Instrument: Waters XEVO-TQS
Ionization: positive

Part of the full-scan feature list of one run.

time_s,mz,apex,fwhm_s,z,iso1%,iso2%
403,654.951,9.6e7,27,-,-,-
403,655.079,9.5e7,22,-,-,-
403,655.015,9.2e7,27,-,-,-
403,654.823,9.2e7,29,-,-,-
403,654.759,9.1e7,29,-,-,-
403,654.887,8.9e7,29,-,-,-
403,655.143,8.8e7,22,-,-,-
403,654.695,8.7e7,29,-,-,-
403,654.631,7.7e7,37,-,-,-
403,655.207,7.7e7,37,-,-,-
403,654.567,6.9e7,37,-,-,-
403,655.271,6.6e7,43,-,-,-
403,655.335,5.4e7,20,-,-,-
403,657.320,4.9e7,20,-,-,-
403,655.399,4.6e7,20,-,-,-
403,654.503,4.4e7,22,-,-,-
403,655.463,4.1e7,20,-,-,-
403,655.527,3.9e7,20,-,-,-
403,657.448,3.9e7,20,-,-,-
403,655.911,3.5e7,22,-,-,-
403,655.591,3.4e7,20,-,-,-
403,655.847,3.3e7,22,-,-,-
403,657.576,3.2e7,24,-,-,-
403,655.783,3.2e7,20,-,-,-
403,657.640,3.2e7,22,-,-,-
403,657.704,3.1e7,20,-,-,-
403,655.655,3.0e7,20,-,-,-
403,363.379,2.8e7,20,-,-,-
403,657.896,2.7e7,20,-,-,-
403,658.728,2.5e7,18,-,-,-
403,657.832,2.4e7,18,-,-,-
403,658.152,2.4e7,18,-,-,-
403,658.024,2.4e7,20,-,-,-
403,658.088,2.3e7,18,-,-,-
403,658.920,2.2e7,18,-,-,-
403,658.536,2.1e7,18,-,-,-
403,658.472,2.1e7,16,-,-,-
403,658.280,2.0e7,18,-,-,-
403,659.240,1.6e7,18,-,-,-
403,363.572,1.3e7,12,-,-,-
403,654.375,1.3e7,8,-,-,-
403,363.828,1.1e7,8,-,-,-
405,461.150,7.8e7,8,-,-,-
405,461.022,7.7e7,10,-,-,-
405,461.086,7.6e7,10,-,-,-
405,461.278,7.4e7,10,-,-,-
405,461.214,7.4e7,10,-,-,-
405,461.342,7.4e7,8,-,-,-
405,460.958,7.3e7,10,-,-,-
405,460.894,6.8e7,10,-,-,-
405,461.406,6.6e7,10,-,-,-
405,460.830,6.4e7,10,-,-,-
405,461.470,5.9e7,8,-,-,-
405,460.766,5.1e7,10,-,-,-
405,461.534,4.7e7,8,-,-,-
405,460.702,4.4e7,8,-,-,-
405,358.321,2.2e7,18,-,-,-
405,81.491,1.8e7,10,-,-,-
405,99.807,1.4e7,24,-,-,-
407,125.424,7.0e7,27,-,-,-
407,98.014,5.9e7,29,-,-,-
407,97.758,5.8e7,24,-,-,-
407,97.886,5.6e7,29,-,-,-
407,97.694,5.4e7,29,-,-,-
407,215.079,4.5e7,12,-,-,-
407,214.503,4.5e7,12,-,-,-
407,214.567,4.4e7,12,-,-,-
407,214.759,4.4e7,14,-,-,-
407,97.566,4.4e7,27,-,-,-
407,214.631,4.3e7,12,-,-,-
407,214.695,4.2e7,12,-,-,-
407,138.809,3.3e7,12,-,-,-
407,214.375,3.2e7,8,-,-,-
407,167.435,3.2e7,14,-,-,-
407,138.937,3.1e7,14,-,-,-
407,138.617,3.0e7,12,-,-,-
407,215.271,2.9e7,10,-,-,-
407,139.257,2.6e7,12,-,-,-
407,98.334,2.3e7,12,-,-,-
407,658.664,2.2e7,18,-,-,-
407,139.321,2.2e7,10,-,-,-
407,658.600,2.1e7,18,-,-,-
407,363.444,1.8e7,18,-,-,-
407,84.949,1.8e7,10,-,-,-
407,84.629,1.7e7,8,-,-,-
407,81.555,1.6e7,8,-,-,-
407,100.128,1.4e7,31,-,-,-
407,139.385,1.3e7,10,-,-,-
409,255.934,1.0e8,20,-,-,-
409,256.126,9.1e7,18,-,-,-
409,255.742,9.0e7,20,-,-,-
409,167.307,8.9e7,31,-,-,-
409,256.062,8.9e7,22,-,-,-
409,255.614,8.1e7,22,-,-,-
409,256.190,7.6e7,20,-,-,-
409,166.474,7.6e7,31,-,-,-
409,255.549,7.6e7,22,-,-,-
409,255.485,7.1e7,22,-,-,-
409,167.371,6.3e7,31,-,-,-
409,98.078,6.2e7,27,-,-,-
409,97.950,6.0e7,27,-,-,-
409,256.254,5.9e7,24,-,-,-
409,255.421,5.9e7,14,-,-,-
409,98.206,5.3e7,27,-,-,-
409,98.142,5.3e7,29,-,-,-
409,97.630,4.8e7,29,-,-,-
409,214.951,4.2e7,14,-,-,-
409,98.270,4.2e7,14,-,-,-
409,214.887,4.2e7,14,-,-,-
409,139.065,4.1e7,12,-,-,-
409,215.015,4.1e7,14,-,-,-
409,139.001,3.9e7,12,-,-,-
409,214.823,3.7e7,12,-,-,-
409,138.873,3.5e7,14,-,-,-
409,139.129,3.5e7,12,-,-,-
409,138.745,3.4e7,14,-,-,-
409,97.502,3.4e7,14,-,-,-
409,138.553,2.7e7,12,-,-,-
409,166.410,2.7e7,10,-,-,-
409,138.489,1.8e7,12,-,-,-
409,344.747,1.8e7,8,-,-,-
409,256.446,1.8e7,8,-,-,-
409,100.064,1.5e7,31,-,-,-
409,363.508,1.5e7,14,-,-,-
409,99.871,1.5e7,31,-,-,-
409,100.192,1.4e7,31,-,-,-
411,126.321,9.3e7,27,-,-,-
411,255.998,9.0e7,24,-,-,-
411,255.806,8.8e7,22,-,-,-
411,255.678,8.8e7,20,-,-,-
411,255.870,8.6e7,22,-,-,-
411,97.822,5.3e7,29,-,-,-
411,256.318,4.6e7,12,-,-,-
411,215.143,3.9e7,10,-,-,-
411,97.438,2.4e7,12,-,-,-
411,256.382,2.2e7,10,-,-,-
411,99.999,1.5e7,31,-,-,-
411,102.113,1.3e7,10,-,-,-
411,69.066,1.3e7,12,-,-,-
411,328.995,1.1e7,8,-,-,-
413,126.385,4.7e7,14,-,-,-
413,251.771,2.9e7,12,-,-,-
413,251.900,2.7e7,14,-,-,-
413,251.835,2.5e7,14,-,-,-
419,847.909,9.7e7,8,-,-,-
419,850.214,9.2e7,8,-,-,-
433,423.951,7.5e7,71,-,-,-
433,424.079,6.7e7,69,-,-,-
433,424.271,4.4e7,22,-,-,-
435,634.912,1.0e8,6,-,-,-
435,252.348,9.9e7,18,-,-,-
435,458.589,9.6e7,8,-,-,-
435,635.104,9.6e7,8,-,-,-
435,251.451,9.4e7,18,-,-,-
435,634.976,9.2e7,8,-,-,-
435,423.887,6.8e7,71,-,-,-
435,254.333,5.9e7,16,-,-,-
435,252.412,5.6e7,16,-,-,-
435,658.536,4.8e7,12,-,-,-
435,702.455,3.9e7,10,-,-,-
435,702.519,3.9e7,8,-,-,-
435,363.444,3.7e7,22,-,-,-
435,702.263,3.7e7,8,-,-,-
435,702.135,3.4e7,8,-,-,-
437,614.553,6.6e7,10,-,-,-
437,614.489,6.4e7,10,-,-,-
437,614.425,6.4e7,10,-,-,-
437,614.169,6.3e7,10,-,-,-
437,614.361,6.3e7,10,-,-,-
437,614.297,6.0e7,10,-,-,-
437,614.233,5.8e7,10,-,-,-
437,614.617,5.7e7,8,-,-,-
437,658.344,5.7e7,12,-,-,-
437,658.472,5.7e7,12,-,-,-
437,658.280,5.4e7,12,-,-,-
437,658.408,5.3e7,10,-,-,-
437,423.438,5.1e7,65,-,-,-
437,658.152,5.0e7,12,-,-,-
437,658.216,5.0e7,12,-,-,-
437,658.664,4.9e7,12,-,-,-
437,658.600,4.9e7,12,-,-,-
437,658.728,4.7e7,10,-,-,-
437,424.207,4.6e7,24,-,-,-
437,658.088,4.2e7,12,-,-,-
437,423.374,4.0e7,16,-,-,-
437,253.436,3.8e7,10,-,-,-
437,658.024,3.7e7,12,-,-,-
437,658.792,3.6e7,12,-,-,-
437,700.022,3.4e7,14,-,-,-
437,700.342,3.1e7,16,-,-,-
437,363.508,2.9e7,12,-,-,-
437,700.150,2.8e7,14,-,-,-
439,526.328,8.1e7,10,-,-,-
439,526.456,8.0e7,10,-,-,-
439,526.200,7.9e7,10,-,-,-
439,424.015,7.2e7,71,-,-,-
439,526.136,7.1e7,10,-,-,-
439,526.584,7.0e7,10,-,-,-
439,423.823,6.9e7,41,-,-,-
439,526.648,6.5e7,10,-,-,-
